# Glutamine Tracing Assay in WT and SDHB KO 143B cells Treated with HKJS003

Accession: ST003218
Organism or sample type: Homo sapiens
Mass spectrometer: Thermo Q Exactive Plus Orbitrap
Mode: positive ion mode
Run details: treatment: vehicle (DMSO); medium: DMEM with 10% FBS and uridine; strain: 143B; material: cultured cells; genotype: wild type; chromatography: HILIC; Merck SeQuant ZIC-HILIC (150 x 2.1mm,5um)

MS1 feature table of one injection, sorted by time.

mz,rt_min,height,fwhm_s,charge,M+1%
170.092,3.47,1.6e5,20,-,-
119.086,3.47,4.8e4,6,-,-
198.124,3.47,4.7e4,10,-,-
108.056,3.47,4.7e4,64,-,-
163.133,3.47,4.0e4,13,-,-
91.055,3.49,2.8e5,65,-,-
200.201,3.49,5.3e4,62,-,-
193.108,3.49,5.1e4,46,-,-
188.092,3.49,4.5e4,14,-,-
149.096,3.49,4.3e4,55,-,-
512.416,3.49,4.3e4,33,-,-
112.095,3.49,3.8e4,23,-,-
153.066,3.49,3.6e4,17,-,-
202.108,3.49,3.4e4,12,-,-
107.086,3.49,3.4e4,16,-,-
166.117,3.49,3.2e4,16,-,-
141.091,3.49,3.1e4,14,-,-
186.004,3.52,3.4e4,17,-,-
130.166,3.54,8.1e4,38,-,-
166.123,3.54,5.8e4,77,-,-
123.117,3.54,4.1e4,6,-,-
118.091,3.54,3.9e4,19,-,-
561.474,3.54,3.5e4,27,-,-
128.954,3.57,2.4e5,9,-,-
178.115,3.57,9.6e4,35,-,-
478.108,3.57,7.6e4,38,-,-
371.163,3.57,5.2e4,59,-,-
155.107,3.57,3.9e4,14,-,-
172.112,3.57,3.3e4,9,-,-
192.102,3.57,3.0e4,14,-,-
457.129,3.59,1.6e5,40,-,-
458.121,3.59,5.4e4,40,-,-
236.164,3.59,4.2e4,13,-,-
119.085,3.61,5.8e4,12,-,-
220.133,3.61,5.5e4,27,-,-
169.109,3.61,5.2e4,130,-,-
178.133,3.61,5.1e4,38,-,-
179.120,3.61,5.0e4,39,-,-
197.103,3.61,4.7e4,6,-,-
263.082,3.61,4.3e4,27,-,-
538.389,3.61,4.3e4,14,-,-
186.185,3.61,4.3e4,13,-,-
235.080,3.61,4.0e4,23,-,-
118.091,3.61,3.9e4,10,-,-
225.185,3.61,3.1e4,32,-,-
137.108,3.64,6.6e4,156,-,-
283.175,3.64,4.5e4,97,-,-
213.185,3.64,4.2e4,9,-,-
222.112,3.64,3.9e4,14,-,-
178.035,3.64,3.0e4,25,-,-
177.139,3.66,3.8e4,19,-,-
149.071,3.66,3.7e4,12,-,-
247.173,3.69,1.2e5,26,-,-
130.154,3.69,9.7e4,43,-,-
172.976,3.69,5.9e4,134,-,-
93.045,3.69,5.8e4,22,-,-
252.109,3.69,5.2e4,27,-,-
171.142,3.69,3.4e4,16,-,-
228.196,3.69,3.4e4,16,-,-
120.056,3.73,8.1e4,17,-,-
198.017,3.73,5.4e4,130,-,-
180.113,3.73,4.1e4,46,-,-
156.175,3.73,3.8e4,13,-,-
140.054,3.76,6.1e4,16,-,-
432.280,3.76,3.9e4,13,-,-
84.064,3.76,3.6e4,17,-,-
179.120,3.76,3.6e4,13,-,-
244.154,3.78,1.4e5,23,-,-
180.138,3.78,4.9e4,72,-,-
97.065,3.78,3.4e4,9,-,-
167.154,3.81,3.4e5,7,-,-
128.954,3.81,2.8e5,45,-,-
88.113,3.81,2.7e5,27,-,-
127.123,3.81,1.2e5,7,-,-
129.139,3.81,9.5e4,14,-,-
153.139,3.81,8.7e4,12,-,-
106.065,3.81,6.5e4,22,-,-
144.113,3.81,4.7e4,45,-,-
160.133,3.81,4.7e4,12,-,-
81.070,3.81,4.1e4,55,-,-
154.061,3.81,4.0e4,23,-,-
133.105,3.81,3.5e4,13,-,-
178.986,3.81,3.5e4,19,-,-
87.045,3.81,3.3e4,22,-,-
196.145,3.81,3.0e4,9,-,-
190.032,3.81,2.9e4,23,-,-
170.073,3.83,2.5e5,16,-,-
105.045,3.83,1.3e5,131,-,-
107.967,3.83,4.9e4,19,-,-
222.149,3.83,3.8e4,20,-,-
527.435,3.83,3.6e4,10,-,-
196.078,3.86,2.0e5,13,-,-
171.078,3.86,1.4e5,16,-,-
230.248,3.86,8.0e4,27,-,-
229.155,3.86,6.4e4,39,-,-
274.055,3.86,5.9e4,13,-,-
193.097,3.86,5.6e4,16,-,-
194.998,3.86,5.3e4,105,-,-
216.160,3.86,4.1e4,68,-,-
123.117,3.86,3.8e4,20,-,-
101.060,3.86,3.6e4,48,-,-
124.040,3.88,6.3e4,20,-,-
708.512,3.88,5.2e4,150,-,-
347.141,3.88,4.9e4,7,-,-
183.124,3.88,4.5e4,61,-,-
208.133,3.88,3.8e4,14,-,-
111.081,3.88,3.2e4,13,-,-
124.076,3.90,3.1e5,17,-,-
153.077,3.90,5.2e4,100,-,-
265.108,3.90,5.0e4,12,-,-
195.081,3.90,4.9e4,6,-,-
111.067,3.90,4.6e4,49,-,-
703.575,3.90,4.6e4,14,-,-
512.416,3.90,4.0e4,26,-,-
119.086,3.93,6.3e4,20,-,-
200.165,3.93,4.7e4,42,-,-
336.311,3.93,4.7e4,30,-,-
140.070,3.93,3.6e4,13,-,-
206.140,3.93,3.4e4,22,-,-
130.155,3.95,9.5e4,36,-,-
108.057,3.95,4.2e4,72,-,-
210.113,3.95,3.5e4,13,-,-
377.229,3.98,6.5e4,52,-,-
122.060,3.98,5.5e4,51,-,-
182.093,3.98,5.1e4,81,-,-
280.163,3.98,4.4e4,25,-,-
383.218,3.98,4.0e4,12,-,-
590.427,3.98,3.9e4,10,-,-
538.390,3.98,3.3e4,14,-,-
144.928,4.00,9.9e4,68,-,-
180.067,4.00,5.8e4,61,-,-
337.144,4.00,5.6e4,139,-,-
283.104,4.00,5.2e4,16,-,-
144.077,4.00,4.8e4,75,-,-
761.220,4.00,4.5e4,13,-,-
251.201,4.00,3.7e4,27,-,-
160.133,4.00,3.3e4,13,-,-
150.113,4.02,2.9e5,20,-,-
162.055,4.02,1.0e5,14,-,-
167.082,4.02,9.4e4,91,-,-
263.082,4.02,3.9e4,20,-,-
204.087,4.02,3.9e4,14,-,-
190.032,4.02,3.5e4,33,-,-
120.091,4.02,3.2e4,7,-,-
151.062,4.05,1.1e5,17,-,-
116.082,4.05,6.6e4,52,-,-
377.326,4.05,6.1e4,75,-,-
236.168,4.05,5.0e4,20,-,-
178.036,4.05,4.3e4,39,-,-
197.154,4.05,3.8e4,20,-,-
155.107,4.05,3.2e4,25,-,-
130.154,4.07,1.1e5,32,-,-
357.147,4.07,5.9e4,98,-,-
269.161,4.07,5.7e4,29,-,-
332.141,4.07,4.1e4,16,-,-
126.970,4.07,3.4e4,14,-,-
332.331,4.07,3.3e4,12,-,-
85.029,4.07,2.9e4,17,-,-
156.999,4.10,9.5e4,13,-,-
206.118,4.10,7.0e4,62,-,-
113.035,4.10,5.0e4,13,-,-
126.055,4.10,5.0e4,101,-,-
134.071,4.10,4.9e4,87,-,-
468.390,4.10,4.3e4,39,-,-
127.050,4.10,3.9e4,35,-,-
365.207,4.10,3.7e4,25,-,-
118.091,4.12,5.4e4,20,-,-
107.967,4.12,5.2e4,25,-,-
200.201,4.12,3.9e4,20,-,-
336.110,4.14,1.0e5,27,-,-
104.037,4.14,3.6e4,46,-,-
133.064,4.14,3.2e4,12,-,-
289.274,4.17,4.5e4,43,-,-
476.307,4.19,3.5e4,7,-,-
166.117,4.19,3.4e4,10,-,-
164.093,4.19,3.3e4,12,-,-
232.170,4.22,3.5e4,9,-,-
198.124,4.22,3.5e4,10,-,-
219.134,4.22,3.2e4,12,-,-
133.086,4.22,2.8e4,14,-,-
182.129,4.24,6.2e4,33,-,-
286.238,4.24,4.7e4,72,-,-
158.093,4.24,3.5e4,9,-,-
261.121,4.24,3.4e4,17,-,-
324.217,4.26,6.2e4,126,-,-
271.095,4.26,4.5e4,13,-,-
373.247,4.26,3.7e4,33,-,-
515.413,4.26,3.6e4,19,-,-
215.158,4.26,3.6e4,19,-,-
483.409,4.26,3.0e4,20,-,-
137.046,4.29,1.6e5,14,-,-
251.078,4.29,1.2e5,13,-,-
269.101,4.29,1.0e5,14,-,-
166.123,4.29,4.7e4,30,-,-
210.113,4.29,3.1e4,10,-,-
267.174,4.31,1.6e5,23,-,-
141.051,4.31,4.7e4,12,-,-
236.060,4.31,3.8e4,7,-,-
746.565,4.31,3.1e4,12,-,-
197.129,4.34,6.6e4,25,-,-
277.200,4.34,6.2e4,146,-,-
84.064,4.34,4.0e4,17,-,-
181.134,4.34,3.5e4,19,-,-
244.098,4.36,1.7e5,20,-,-
372.244,4.36,1.3e5,42,-,-
201.124,4.36,3.3e4,20,-,-
132.081,4.36,3.1e4,7,-,-
140.070,4.39,5.9e4,25,-,-
257.113,4.39,5.5e4,12,-,-
761.220,4.39,3.6e4,9,-,-
211.133,4.39,3.3e4,13,-,-
163.123,4.39,3.1e4,19,-,-
134.027,4.41,8.0e4,13,-,-
260.072,4.41,6.3e4,20,-,-
107.086,4.41,4.6e4,29,-,-
377.326,4.41,4.3e4,26,-,-
141.091,4.41,3.6e4,19,-,-
166.117,4.41,3.6e4,9,-,-
171.102,4.41,3.6e4,25,-,-
436.342,4.41,3.6e4,9,-,-
163.133,4.43,5.5e4,65,-,-
400.244,4.43,4.4e4,55,-,-
172.146,4.43,4.3e4,64,-,-
108.058,4.43,3.8e4,22,-,-
163.075,4.43,3.1e4,19,-,-
221.116,4.46,1.4e5,23,-,-
174.113,4.46,7.8e4,34,-,-
197.154,4.46,4.0e4,19,-,-
475.170,4.46,3.8e4,14,-,-
538.390,4.46,3.7e4,16,-,-
461.211,4.48,1.1e5,14,-,-
74.099,4.48,9.6e4,7,-,-
140.071,4.48,7.8e4,13,-,-
100.040,4.48,6.4e4,115,-,-
124.041,4.48,6.3e4,65,-,-
227.164,4.48,6.0e4,34,-,-
116.035,4.48,3.7e4,12,-,-
176.038,4.48,3.5e4,14,-,-
90.056,4.51,3.2e5,24,-,-
246.114,4.51,1.0e5,16,-,-
280.056,4.51,6.3e4,23,-,-
505.175,4.51,5.3e4,16,-,-
106.087,4.51,4.7e4,43,-,-
134.097,4.51,4.3e4,17,-,-
153.066,4.51,3.6e4,10,-,-
121.040,4.51,3.0e4,12,-,-
264.082,4.53,3.1e5,24,1,13
258.074,4.53,1.7e5,30,-,-
483.193,4.53,9.6e4,17,-,-
153.074,4.53,5.3e4,14,-,-
283.114,4.53,5.3e4,19,-,-
155.082,4.53,5.2e4,52,-,-
186.185,4.53,4.1e4,40,-,-
217.119,4.53,3.4e4,7,-,-
181.097,4.53,2.9e4,7,-,-
222.149,4.53,2.8e4,14,-,-
193.097,4.55,2.3e5,16,-,-
220.133,4.55,1.4e5,23,-,-
324.092,4.55,1.1e5,22,-,-
220.139,4.55,6.9e4,14,-,-
160.043,4.55,5.5e4,26,-,-
97.992,4.55,5.4e4,39,-,-
185.100,4.55,4.9e4,19,-,-
265.176,4.55,3.8e4,12,-,-
220.127,4.58,2.4e5,20,-,-
128.954,4.58,1.7e5,14,-,-
209.104,4.58,1.6e5,23,-,-
138.055,4.58,6.5e4,36,-,-
139.053,4.58,5.4e4,14,-,-
223.126,4.58,4.6e4,14,-,-
297.243,4.58,3.9e4,107,-,-
184.133,4.58,3.6e4,10,-,-
137.059,4.60,1.7e5,16,-,-
138.066,4.60,1.5e5,26,-,-
369.150,4.60,9.6e4,24,-,-
165.114,4.60,8.0e4,53,-,-
160.097,4.60,5.8e4,82,-,-
290.124,4.60,5.8e4,13,-,-
198.124,4.60,4.2e4,22,-,-
251.201,4.60,4.0e4,9,-,-
405.200,4.60,3.9e4,12,-,-
180.077,4.63,1.0e5,19,-,-
137.071,4.63,7.5e4,133,-,-
119.086,4.63,6.0e4,43,-,-
213.123,4.63,4.3e4,68,-,-
155.107,4.63,3.6e4,10,-,-
236.060,4.63,3.0e4,17,-,-
130.154,4.65,9.8e4,40,-,-
143.154,4.65,9.3e4,33,-,-
118.082,4.65,4.8e4,72,-,-
127.062,4.65,4.5e4,17,-,-
179.093,4.65,4.2e4,42,-,-
98.024,4.65,3.9e4,13,-,-
453.188,4.65,3.8e4,13,-,-
332.331,4.65,3.7e4,20,-,-
166.065,4.65,3.1e4,14,-,-
115.087,4.67,3.1e5,14,-,-
146.118,4.67,1.1e5,37,-,-
84.056,4.67,7.2e4,154,-,-
388.254,4.67,5.1e4,113,-,-
380.337,4.67,5.0e4,136,-,-
280.163,4.67,4.4e4,36,-,-
197.128,4.67,4.1e4,11,-,-
164.093,4.67,3.9e4,19,-,-
236.165,4.67,3.5e4,16,-,-
137.046,4.70,3.2e5,21,-,-
375.099,4.70,9.2e4,32,-,-
72.045,4.70,6.5e4,81,-,-
167.118,4.70,5.3e4,53,-,-
355.159,4.70,4.9e4,9,-,-
237.185,4.70,4.2e4,40,-,-
286.238,4.70,4.0e4,7,-,-
101.060,4.70,3.2e4,17,-,-
185.117,4.72,6.3e4,153,-,-
96.056,4.72,6.2e4,57,-,-
171.077,4.74,3.5e5,20,-,-
175.087,4.74,1.4e5,16,-,-
333.177,4.74,7.2e4,10,-,-
309.127,4.74,6.7e4,26,-,-
127.098,4.74,5.6e4,24,-,-
180.138,4.74,4.3e4,11,-,-
114.062,4.77,2.3e5,13,-,-
114.070,4.77,2.0e5,13,-,-
152.022,4.77,1.1e5,10,-,-
114.072,4.77,9.0e4,11,-,-
170.129,4.77,6.5e4,49,-,-
221.149,4.77,6.4e4,16,-,-
370.154,4.77,5.6e4,19,-,-
123.117,4.77,5.3e4,37,-,-
200.165,4.77,4.8e4,29,-,-
166.073,4.79,2.0e5,20,-,-
155.093,4.79,1.1e5,23,-,-
185.129,4.79,7.3e4,205,-,-
86.072,4.79,5.1e4,13,-,-
134.071,4.79,4.8e4,42,-,-
216.160,4.79,4.7e4,10,-,-
99.067,4.79,4.1e4,19,-,-
204.087,4.79,3.8e4,13,-,-
114.063,4.82,2.4e5,13,-,-
325.154,4.82,1.8e5,11,-,-
215.139,4.82,1.8e5,21,-,-
259.069,4.82,8.5e4,14,-,-
172.147,4.82,4.7e4,23,-,-
114.106,4.82,4.7e4,17,-,-
115.073,4.82,4.3e4,13,-,-
366.152,4.82,4.2e4,10,-,-
121.078,4.84,2.5e5,6,-,-
328.139,4.84,1.5e5,14,-,-
163.098,4.84,9.7e4,67,-,-
270.109,4.84,8.6e4,21,-,-
166.017,4.84,8.2e4,11,-,-
732.553,4.84,8.1e4,11,-,-
163.076,4.84,5.6e4,29,-,-
83.086,4.84,5.1e4,47,-,-
200.092,4.84,4.3e4,13,-,-
512.416,4.84,4.2e4,13,-,-
228.123,4.84,4.1e4,13,-,-
454.120,4.86,1.7e5,16,-,-
244.064,4.86,1.2e5,13,-,-
113.035,4.86,9.0e4,20,-,-
175.108,4.86,5.7e4,11,-,-
275.075,4.86,5.7e4,19,-,-
377.326,4.86,4.3e4,9,-,-
72.081,4.89,3.9e5,19,-,-
178.087,4.89,2.2e5,17,-,-
89.055,4.89,2.2e5,14,-,-
760.585,4.89,2.0e5,19,-,-
190.108,4.89,1.9e5,14,-,-
148.076,4.89,1.9e5,11,-,-
196.111,4.89,1.3e5,16,-,-
786.601,4.89,1.3e5,16,1,49
119.073,4.89,1.2e5,11,-,-
304.059,4.89,1.1e5,16,-,-
105.070,4.89,1.0e5,17,-,-
350.121,4.89,9.7e4,14,-,-
172.076,4.89,7.9e4,14,-,-
132.081,4.89,7.4e4,19,-,-
226.082,4.89,7.2e4,16,-,-
255.196,4.89,6.8e4,161,-,-
261.121,4.89,6.6e4,23,-,-
167.129,4.89,6.4e4,26,-,-
180.067,4.89,5.7e4,19,-,-
658.510,4.89,5.7e4,16,-,-
182.129,4.89,5.6e4,47,-,-
158.081,4.89,5.4e4,40,-,-
85.040,4.89,5.0e4,17,-,-
192.102,4.89,5.0e4,30,-,-
197.129,4.89,3.8e4,9,-,-
188.068,4.91,2.8e5,14,-,-
267.059,4.91,2.1e5,13,-,-
449.010,4.91,1.1e5,10,-,-
77.039,4.91,8.6e4,9,-,-
475.321,4.91,7.1e4,20,-,-
269.248,4.91,6.3e4,83,-,-
108.057,4.91,6.0e4,24,-,-
283.175,4.91,4.6e4,16,-,-
135.081,4.91,4.2e4,34,-,-
187.108,4.91,4.0e4,37,-,-
140.069,4.91,3.9e4,24,-,-
194.085,4.94,1.8e5,16,-,-
